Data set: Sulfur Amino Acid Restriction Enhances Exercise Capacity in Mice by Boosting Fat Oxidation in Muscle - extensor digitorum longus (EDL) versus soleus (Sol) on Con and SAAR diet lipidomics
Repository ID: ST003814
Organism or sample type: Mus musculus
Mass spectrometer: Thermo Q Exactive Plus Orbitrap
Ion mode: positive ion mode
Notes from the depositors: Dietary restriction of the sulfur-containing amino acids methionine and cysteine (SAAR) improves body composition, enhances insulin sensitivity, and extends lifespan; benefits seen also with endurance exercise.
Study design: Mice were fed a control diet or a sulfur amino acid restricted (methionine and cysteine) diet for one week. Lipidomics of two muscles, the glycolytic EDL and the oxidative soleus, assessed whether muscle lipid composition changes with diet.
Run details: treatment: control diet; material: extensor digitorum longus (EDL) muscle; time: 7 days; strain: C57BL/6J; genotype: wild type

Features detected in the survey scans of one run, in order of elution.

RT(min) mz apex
17.35 837.615 1.8e6
17.35 898.726 1.3e6
17.35 938.736 1.2e6
17.35 910.704 7.7e5
17.35 623.681 7.0e5
17.35 854.642 6.9e5
17.35 764.677 5.7e5
17.35 954.730 5.1e5
17.35 571.355 4.8e5
17.35 494.529 3.2e5
17.37 904.905 5.1e5
17.37 718.645 3.1e5
17.37 551.540 3.1e5
17.39 852.729 1.8e6
17.39 692.582 1.2e6
17.39 851.615 3.4e5
17.42 830.663 2.7e6
17.42 668.583 8.8e5
17.42 565.603 4.5e5
17.42 598.540 4.0e5
17.42 890.744 3.4e5
17.44 948.786 1.7e6
17.44 776.676 1.7e6
17.44 574.462 1.2e6
17.44 490.462 9.8e5
17.44 886.749 9.5e5
17.44 734.630 6.4e5
17.44 638.644 4.6e5
17.44 568.566 4.3e5
17.44 933.715 3.5e5
17.44 682.670 3.2e5
17.46 818.734 2.3e6
17.46 788.676 1.6e6
17.46 964.781 3.8e5
17.46 712.680 3.7e5
17.46 630.524 3.4e5
17.46 935.810 3.3e5
17.49 748.790 9.2e5
17.49 860.677 8.7e5
17.49 956.791 5.3e5
17.49 670.541 5.1e5
17.49 920.311 4.5e5
17.49 677.572 3.5e5
17.51 960.822 1.7e6
17.51 501.430 5.7e5
17.51 788.748 4.2e5
17.51 818.868 3.6e5
17.51 883.699 3.5e5
17.51 598.577 3.4e5
17.53 737.749 1.7e6
17.53 795.628 1.4e6
17.53 313.273 1.3e6
17.53 749.749 9.0e5
17.53 751.765 8.2e5
17.53 723.733 6.9e5
17.53 672.627 6.6e5
17.53 288.289 5.8e5
17.53 744.593 4.1e5
17.53 948.821 3.7e5
17.53 264.268 3.5e5
17.53 684.556 3.3e5
17.53 268.299 3.2e5
17.56 732.613 2.4e6
17.56 583.566 7.9e5
17.56 836.734 5.3e5
17.56 558.509 5.1e5
17.56 565.555 4.3e5
17.56 634.651 3.9e5
17.56 767.443 3.1e5
17.58 623.368 2.6e6
17.58 694.598 2.1e6
17.58 590.493 1.9e6
17.58 682.430 1.0e6
17.58 738.504 7.2e5
17.58 341.305 6.9e5
17.58 343.055 6.4e5
17.58 768.516 6.0e5
17.58 511.243 4.7e5
17.58 737.484 4.7e5
17.58 455.180 4.2e5
17.58 399.117 3.7e5
17.58 564.579 3.4e5
17.58 701.413 3.3e5
17.58 567.306 3.2e5
17.60 886.726 1.3e6
17.60 912.765 1.1e6
17.60 712.645 7.3e5
17.60 463.448 3.4e5
17.63 824.655 1.9e6
17.63 862.749 1.6e6
17.63 726.660 1.2e6
17.63 648.608 1.0e6
17.63 650.680 9.6e5
17.63 580.603 9.0e5
17.63 740.677 4.8e5
17.63 647.558 4.1e5
17.63 870.726 3.5e5
17.65 588.477 2.5e6
17.65 909.715 1.0e6
17.65 668.619 9.1e5
